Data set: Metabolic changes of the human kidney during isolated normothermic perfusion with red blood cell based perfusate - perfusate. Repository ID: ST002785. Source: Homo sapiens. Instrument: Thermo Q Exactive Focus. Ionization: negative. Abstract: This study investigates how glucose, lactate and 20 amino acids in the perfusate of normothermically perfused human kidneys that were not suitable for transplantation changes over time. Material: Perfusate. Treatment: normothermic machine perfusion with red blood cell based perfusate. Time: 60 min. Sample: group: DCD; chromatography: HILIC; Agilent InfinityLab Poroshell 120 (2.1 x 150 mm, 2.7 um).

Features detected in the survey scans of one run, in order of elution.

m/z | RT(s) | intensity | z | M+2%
336.890 | 764 | 7.0e4 | - | -
224.096 | 764 | 5.9e4 | - | -
190.955 | 764 | 5.7e4 | - | -
74.033 | 764 | 4.3e4 | - | -
79.957 | 764 | 3.2e4 | - | -
138.999 | 764 | 4.1e4 | - | -
162.978 | 765 | 4.1e4 | - | -
76.979 | 765 | 6.4e4 | - | -
134.865 | 765 | 6.3e4 | - | -
99.033 | 765 | 3.6e4 | - | -
511.109 | 765 | 3.2e4 | - | -
157.994 | 765 | 8.0e4 | - | -
514.844 | 765 | 5.1e4 | - | -
534.067 | 765 | 3.6e4 | - | -
227.101 | 765 | 3.1e4 | - | -
188.939 | 766 | 2.4e5 | - | -
670.010 | 766 | 4.7e4 | - | -
418.893 | 766 | 4.6e4 | - | -
141.066 | 766 | 5.6e4 | - | -
169.011 | 766 | 5.3e4 | - | -
254.961 | 766 | 4.4e4 | - | -
250.940 | 766 | 3.7e4 | - | -
570.893 | 766 | 3.2e4 | - | -
78.959 | 766 | 2.8e5 | - | -
376.874 | 766 | 3.2e4 | - | -
217.003 | 767 | 7.1e4 | - | -
156.012 | 767 | 4.6e4 | - | -
254.897 | 767 | 6.5e4 | - | -
281.248 | 767 | 5.8e4 | - | -
360.989 | 767 | 4.5e4 | - | -
293.176 | 767 | 4.5e4 | - | -
834.729 | 767 | 3.2e4 | - | -
118.927 | 767 | 4.6e4 | - | -
288.083 | 767 | 4.6e4 | - | -
272.958 | 767 | 3.5e4 | - | -
136.991 | 767 | 3.3e4 | - | -
157.994 | 768 | 6.7e4 | - | -
137.996 | 768 | 5.0e4 | - | -
206.950 | 768 | 4.6e4 | - | -
256.905 | 768 | 4.5e4 | - | -
342.316 | 768 | 4.5e4 | - | -
179.056 | 768 | 4.4e4 | - | -
145.051 | 768 | 3.8e4 | - | -
144.111 | 768 | 3.8e4 | - | -
188.059 | 768 | 3.6e4 | - | -
317.976 | 768 | 3.3e4 | - | -
197.012 | 769 | 8.3e4 | - | -
311.086 | 769 | 4.1e4 | - | -
542.833 | 769 | 3.6e4 | - | -
172.088 | 769 | 3.3e4 | - | -
130.060 | 769 | 3.2e4 | - | -
116.962 | 769 | 3.1e4 | - | -
201.412 | 769 | 5.2e4 | - | -
175.006 | 769 | 4.4e4 | - | -
122.967 | 769 | 3.2e4 | - | -
173.958 | 769 | 3.2e4 | - | -
274.916 | 770 | 2.0e5 | - | -
159.077 | 770 | 1.0e5 | - | -
76.979 | 770 | 6.0e4 | - | -
272.922 | 770 | 5.9e4 | - | -
229.119 | 770 | 9.3e4 | - | -
166.957 | 770 | 4.4e4 | - | -
96.986 | 770 | 3.4e4 | - | -
137.036 | 770 | 4.8e4 | - | -
125.900 | 770 | 4.8e4 | - | -
193.911 | 770 | 3.9e4 | - | -
141.063 | 771 | 2.3e5 | - | -
147.049 | 771 | 6.2e4 | - | -
113.024 | 771 | 3.2e4 | - | -
179.056 | 771 | 4.3e4 | - | -
143.991 | 771 | 3.2e4 | - | -
213.186 | 771 | 3.2e4 | - | -
308.060 | 771 | 1.4e5 | - | -
232.915 | 771 | 5.2e4 | - | -
119.069 | 772 | 5.1e4 | - | -
117.056 | 772 | 4.6e4 | - | -
231.023 | 772 | 3.5e4 | - | -
310.055 | 772 | 3.3e4 | - | -
485.026 | 772 | 6.1e4 | - | -
329.030 | 772 | 5.4e4 | - | -
681.968 | 772 | 4.8e4 | - | -
135.030 | 772 | 3.9e4 | - | -
248.973 | 772 | 3.6e4 | - | -
243.135 | 772 | 3.4e4 | - | -
134.973 | 773 | 1.4e5 | - | -
186.077 | 773 | 1.1e5 | - | -
143.071 | 773 | 6.0e4 | - | -
308.900 | 773 | 3.1e4 | - | -
176.064 | 773 | 8.0e4 | - | -
156.895 | 773 | 4.2e4 | - | -
192.911 | 773 | 3.4e4 | - | -
125.900 | 773 | 3.2e4 | - | -
158.956 | 773 | 3.3e4 | - | -
175.005 | 774 | 5.0e4 | - | -
145.051 | 774 | 3.6e4 | - | -
187.072 | 774 | 3.3e4 | - | -
239.016 | 774 | 1.3e5 | - | -
392.042 | 774 | 7.6e4 | - | -
196.865 | 774 | 5.7e4 | - | -
111.020 | 774 | 5.4e4 | - | -
